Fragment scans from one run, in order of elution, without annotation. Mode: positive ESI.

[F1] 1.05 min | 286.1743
84.0844 : 7
86.0984 : 8
95.0620 : 4
102.0802 : 4
110.0340 : 5
110.0710 : 6
129.1017 : 8
130.0490 : 6
130.0853 : 4
136.0093 : 5
141.1030 : 9
147.1135 : 9
153.0413 : 100
154.0256 : 14
159.0952 : 7
173.0884 : 5
175.1192 : 5
181.1028 : 9
185.1628 : 5
187.1071 : 5
215.1415 : 13
253.1300 : 4

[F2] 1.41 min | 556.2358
110.0727 : 100
111.0755 : 11
117.0689 : 5
122.0736 : 7
129.1013 : 8
136.0726 : 6
145.0580 : 6
147.0758 : 6
167.0921 : 17
195.0890 : 21
196.0977 : 8
244.1257 : 11
244.1704 : 7
245.1038 : 7
247.1244 : 5
288.0846 : 7
292.0976 : 7
310.1120 : 7
346.6549 : 6
425.1477 : 8
443.1557 : 8
556.2285 : 7

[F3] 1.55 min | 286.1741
95.0229 : 10
97.0353 : 8
102.0563 : 7
110.0714 : 13
112.0514 : 59
112.1402 : 5
115.0879 : 7
116.0764 : 4
119.0370 : 7
122.0882 : 5
131.0501 : 7
136.0621 : 100
137.0462 : 5
137.0601 : 5
158.0874 : 4
173.0901 : 10
175.1127 : 4
177.0864 : 4
181.1048 : 5
209.0997 : 6
234.1002 : 7
244.1676 : 9

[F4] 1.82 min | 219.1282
81.0510 : 2
83.0620 : 6
84.0872 : 1
85.0837 : 1
86.0971 : 12
93.0455 : 6
95.0607 : 7
97.9890 : 1
110.0720 : 100
111.0480 : 2
111.0759 : 8
120.0810 : 2
130.0572 : 2
137.0844 : 1
151.1320 : 1
156.0758 : 49
157.0793 : 2
157.1305 : 2
162.0990 : 4
166.0587 : 3
191.1458 : 1
207.1254 : 3

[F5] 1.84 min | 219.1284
82.0567 : 2
83.0621 : 6
84.0472 : 2
86.0954 : 6
93.0463 : 10
95.0617 : 4
106.0648 : 2
109.0755 : 2
110.0718 : 100
111.0745 : 9
114.0548 : 2
120.0768 : 2
135.0569 : 2
138.0627 : 2
155.0807 : 4
156.0770 : 60
157.0793 : 5
157.1341 : 4
162.1026 : 7
165.1387 : 2
166.0640 : 5
173.0916 : 2

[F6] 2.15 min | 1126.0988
86.0950 : 1
144.0869 : 1
146.0571 : 6
170.0620 : 1
188.0692 : 74
189.0719 : 8
205.0601 : 1
205.0960 : 100
206.0983 : 13
207.1052 : 2
244.1267 : 1
419.1971 : 1
480.2276 : 1
534.2465 : 1
547.3203 : 1
588.2607 : 1
852.4138 : 1
922.0183 : 13
923.0231 : 4

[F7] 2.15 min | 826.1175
146.0603 : 2
147.0735 : 1
159.0936 : 1
188.0703 : 53
189.0741 : 7
205.0970 : 17
206.0996 : 4
244.1251 : 1
333.0442 : 1
388.1901 : 1
392.1238 : 1
433.1780 : 1
515.5698 : 1
547.2748 : 1
574.1809 : 1
622.0262 : 100
623.0262 : 11
624.0410 : 4
823.4094 : 1

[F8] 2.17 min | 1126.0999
146.0607 : 4
188.0700 : 76
189.0488 : 1
189.0747 : 11
205.0373 : 1
205.0966 : 100
206.0991 : 12
207.1033 : 2
922.0065 : 13
923.0177 : 3
924.0144 : 1

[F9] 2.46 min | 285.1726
84.0846 : 20
110.0713 : 76
112.0906 : 15
116.0725 : 17
129.1031 : 52
130.0853 : 14
140.0799 : 28
141.0998 : 14
158.0938 : 26
171.1056 : 17
173.1272 : 18
175.1176 : 100
185.1007 : 16
195.1091 : 16
197.1657 : 14
199.1083 : 19
201.1185 : 15
209.0995 : 16
230.1516 : 14
243.1538 : 14
255.1419 : 52
272.1717 : 33

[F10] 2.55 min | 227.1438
83.0606 : 3
84.0829 : 7
86.0968 : 14
91.0555 : 2
93.0457 : 5
95.0613 : 6
110.0725 : 100
111.0786 : 7
116.0749 : 4
120.0824 : 3
127.0762 : 2
129.1002 : 3
130.0899 : 2
139.0945 : 2
141.0591 : 2
156.0771 : 28
157.0812 : 4
157.1363 : 7
158.0591 : 2
178.1313 : 2
197.1291 : 2
211.1163 : 2

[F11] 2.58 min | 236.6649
84.0816 : 36
86.0980 : 43
95.0615 : 7
110.0730 : 19
111.0946 : 7
112.0843 : 16
115.0853 : 9
116.0728 : 24
120.0815 : 9
121.0854 : 6
129.1033 : 11
130.0629 : 8
130.0961 : 17
133.0992 : 6
140.0838 : 6
156.0712 : 9
156.1156 : 9
158.0912 : 29
175.1177 : 100
176.1200 : 13
185.1028 : 6
229.1360 : 6

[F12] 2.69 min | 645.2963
156.0759 : 15
185.0904 : 16
213.0850 : 21
235.1187 : 13
248.1591 : 7
253.1283 : 56
254.1313 : 21
258.1069 : 16
276.1197 : 11
326.1685 : 18
372.1679 : 21
404.1754 : 8
454.2294 : 14
461.2027 : 7
501.2085 : 15
630.2573 : 10
642.2519 : 100
642.3480 : 9
643.2534 : 68
643.3382 : 17
643.3861 : 17
645.2908 : 43

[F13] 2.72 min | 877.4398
147.0748 : 3
215.1371 : 5
227.0971 : 3
228.1062 : 3
327.2048 : 3
334.1824 : 4
352.1930 : 8
353.1961 : 2
356.1454 : 3
465.2125 : 3
493.1992 : 7
635.3071 : 8
636.3058 : 4
663.3059 : 24
664.3150 : 9
707.3372 : 9
708.3336 : 3
778.3828 : 4
874.4053 : 3
874.4644 : 4
875.4609 : 5
877.4407 : 100

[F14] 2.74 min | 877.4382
187.1020 : 10
218.1120 : 12
229.1514 : 15
230.1241 : 10
244.1101 : 10
248.1207 : 11
279.1286 : 12
300.1624 : 10
314.1625 : 16
352.1890 : 10
390.1991 : 10
531.3115 : 19
559.2367 : 13
575.2441 : 10
630.2668 : 24
631.2725 : 12
663.3058 : 28
664.3144 : 17
731.3195 : 11
874.4555 : 14
875.4253 : 17
877.4442 : 100

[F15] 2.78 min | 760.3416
129.1024 : 11
213.0867 : 19
229.1514 : 8
242.1488 : 5
244.1271 : 5
245.1124 : 6
249.1086 : 23
326.1672 : 18
343.1953 : 8
377.2023 : 13
454.2290 : 15
473.2207 : 5
478.2500 : 13
486.2376 : 5
499.2410 : 7
568.2670 : 8
669.3182 : 7
686.8086 : 7
757.3742 : 13
758.3160 : 8
758.3853 : 21
760.3491 : 100

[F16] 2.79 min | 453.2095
104.0543 : 5
120.0822 : 41
129.1032 : 11
156.0770 : 5
175.1191 : 10
177.1019 : 100
178.1052 : 10
185.1627 : 10
187.1053 : 5
187.1437 : 7
191.1173 : 6
201.1216 : 5
205.0953 : 56
206.0983 : 5
209.0911 : 5
215.1394 : 12
217.0826 : 6
229.1521 : 7
255.1440 : 30
272.1705 : 14
276.1364 : 6
343.2066 : 22

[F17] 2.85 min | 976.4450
217.1187 : 2
233.0937 : 2
328.1397 : 2
343.2053 : 6
346.1221 : 3
350.1326 : 2
382.2068 : 2
430.2688 : 2
458.2346 : 3
459.2308 : 2
532.2238 : 28
533.2184 : 6
534.2343 : 2
535.2425 : 2
545.2999 : 2
570.3164 : 2
612.2578 : 2
746.3297 : 2
972.5018 : 2
973.4913 : 4
974.4763 : 7
976.4522 : 100

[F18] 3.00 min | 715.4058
129.1046 : 23
169.0961 : 8
171.1112 : 8
175.1205 : 10
185.1642 : 11
187.1073 : 13
197.1257 : 8
203.0969 : 8
215.1361 : 14
229.1147 : 13
230.1112 : 8
244.0880 : 13
244.1281 : 13
245.1179 : 15
246.1499 : 8
259.0957 : 9
297.1561 : 8
329.1784 : 18
357.1712 : 8
600.3789 : 8
713.3529 : 9
715.4065 : 100

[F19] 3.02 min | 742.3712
129.1018 : 16
156.0759 : 97
157.0801 : 17
159.0773 : 12
215.1362 : 18
229.1531 : 13
243.1317 : 15
269.1582 : 40
272.1599 : 22
298.1387 : 15
316.1448 : 24
384.1464 : 15
384.1808 : 15
387.1828 : 12
456.2113 : 12
471.2264 : 15
474.2217 : 17
483.2270 : 18
558.2508 : 58
559.2527 : 19
740.3936 : 14
742.3695 : 100

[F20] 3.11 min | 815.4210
129.1054 : 27
215.1370 : 41
229.1163 : 23
229.1522 : 23
244.1273 : 88
286.1315 : 27
300.1544 : 27
357.1728 : 49
358.1799 : 23
371.1874 : 64
383.1888 : 22
428.2254 : 23
442.2385 : 48
470.2614 : 74
471.2711 : 24
541.2957 : 60
655.3470 : 35
709.3547 : 33
726.3839 : 37
727.3614 : 21
813.4031 : 26
815.4252 : 100

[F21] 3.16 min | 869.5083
187.1073 : 8
227.1019 : 7
229.1299 : 7
229.1570 : 8
243.1313 : 10
244.1237 : 8
245.1133 : 6
272.1629 : 7
314.1760 : 7
318.1718 : 15
377.1396 : 17
413.2033 : 8
431.2599 : 11
464.2049 : 7
470.2304 : 6
472.2473 : 8
657.3526 : 63
658.3620 : 18
866.4020 : 7
867.3860 : 8
867.4563 : 7
869.5123 : 100

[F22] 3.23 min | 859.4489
147.0769 : 12
215.1387 : 12
244.0935 : 10
260.1608 : 11
358.1726 : 9
388.1471 : 17
487.2126 : 29
488.2260 : 12
501.2230 : 28
502.2285 : 9
555.2719 : 13
583.2728 : 20
597.2795 : 9
600.2987 : 60
601.2982 : 19
614.3105 : 23
685.3897 : 9
696.3596 : 13
713.3865 : 33
714.3918 : 17
857.4486 : 10
859.4521 : 100

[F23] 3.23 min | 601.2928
147.0772 : 21
171.1132 : 23
173.1293 : 25
201.1231 : 91
215.1365 : 25
217.1173 : 100
227.1763 : 20
228.1328 : 41
229.1171 : 41
229.1537 : 34
242.1511 : 19
243.1333 : 18
244.1271 : 34
271.1379 : 52
279.1330 : 27
286.1390 : 29
313.2204 : 43
341.2177 : 38
356.2240 : 58
384.2215 : 79
442.2713 : 24
599.3818 : 53

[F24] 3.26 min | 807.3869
203.1008 : 100
215.1352 : 29
229.1565 : 17
230.1186 : 17
242.1492 : 64
245.1214 : 19
329.1801 : 25
350.1724 : 60
364.1483 : 40
440.2177 : 19
458.2227 : 34
459.2205 : 16
476.2444 : 19
477.2416 : 18
492.2038 : 24
577.3015 : 32
605.2911 : 60
606.2965 : 28
804.4315 : 17
805.3884 : 22
805.4255 : 21
807.3850 : 53

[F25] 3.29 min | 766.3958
156.0759 : 22
214.1190 : 22
228.1324 : 21
315.1621 : 12
342.1763 : 52
396.2189 : 10
413.2500 : 25
424.2168 : 15
441.2434 : 78
442.2521 : 18
483.2582 : 15
500.2747 : 11
510.2676 : 14
511.2554 : 12
528.2761 : 100
529.2742 : 12
582.3542 : 10
763.3804 : 18
763.4214 : 14
764.3680 : 19
764.4299 : 15
766.3943 : 61

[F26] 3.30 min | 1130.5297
373.1676 : 10
413.1870 : 10
429.1736 : 8
500.2342 : 11
503.2402 : 8
512.3032 : 9
529.2359 : 9
560.2897 : 9
569.3145 : 10
571.2994 : 13
602.3198 : 11
628.3008 : 16
645.3128 : 9
687.3707 : 8
697.2709 : 13
742.3296 : 8
779.3524 : 11
871.3966 : 12
942.4095 : 15
1055.5024 : 11
1056.5081 : 9
1130.5388 : 100

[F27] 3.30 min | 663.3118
187.1079 : 44
201.1219 : 19
202.0822 : 28
215.1367 : 31
229.1554 : 21
243.1346 : 22
247.1084 : 24
285.1211 : 19
303.1282 : 28
344.1449 : 33
361.1801 : 29
386.1642 : 26
433.1672 : 32
459.2395 : 20
475.1819 : 21
517.2057 : 25
628.3390 : 100
629.3428 : 37
660.3230 : 59
660.3752 : 27
661.3503 : 57
663.3152 : 39

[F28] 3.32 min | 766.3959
156.0785 : 19
187.1077 : 20
214.1189 : 16
228.1318 : 16
342.1756 : 49
343.1833 : 16
396.2238 : 26
413.2432 : 26
429.2028 : 26
441.2457 : 100
442.2426 : 20
483.2561 : 14
500.2789 : 15
510.2649 : 27
511.2439 : 17
528.2753 : 92
529.2790 : 42
763.3666 : 30
763.4164 : 25
764.3587 : 30
764.4233 : 20
766.4065 : 53

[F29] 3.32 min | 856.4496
187.1053 : 10
228.1318 : 10
229.1545 : 39
299.1696 : 10
314.1455 : 8
330.1442 : 9
357.2137 : 12
414.2323 : 13
415.2300 : 12
425.2095 : 12
443.2210 : 28
500.2503 : 12
517.2726 : 16
600.3078 : 14
601.3138 : 8
610.2955 : 36
611.2863 : 22
628.3046 : 96
629.3091 : 23
728.3860 : 8
838.4532 : 8
856.4518 : 100

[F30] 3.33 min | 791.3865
147.0723 : 16
183.1501 : 44
186.1226 : 26
187.0737 : 12
201.1226 : 17
211.1441 : 52
214.1174 : 28
215.1368 : 24
228.1365 : 13
229.1153 : 16
229.1502 : 14
244.1273 : 24
293.1120 : 48
311.1707 : 22
368.1442 : 41
374.2053 : 33
503.2446 : 25
578.2800 : 100
579.2861 : 36
789.3836 : 16
789.4312 : 14
791.3829 : 20

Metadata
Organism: Mus musculus
Acquired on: maXis 4G
Preparation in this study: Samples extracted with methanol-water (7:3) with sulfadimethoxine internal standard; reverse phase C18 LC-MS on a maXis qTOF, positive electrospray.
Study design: Mice were gavaged with vehicle or bile acids (glycocholic, taurocholic, a mix of novel phenylalanocholic, leucocholic and tyrosocholic acids, and PLT). Feces, blood and gut and liver tissues were sampled to follow bile acid metabolism and distribution.
Treatment: glycocholic acid gavage
Material: duodenum
Extract: methanol-water (7:3)
Study: Bile acids gavage experiment
Tags: bile acids, mice
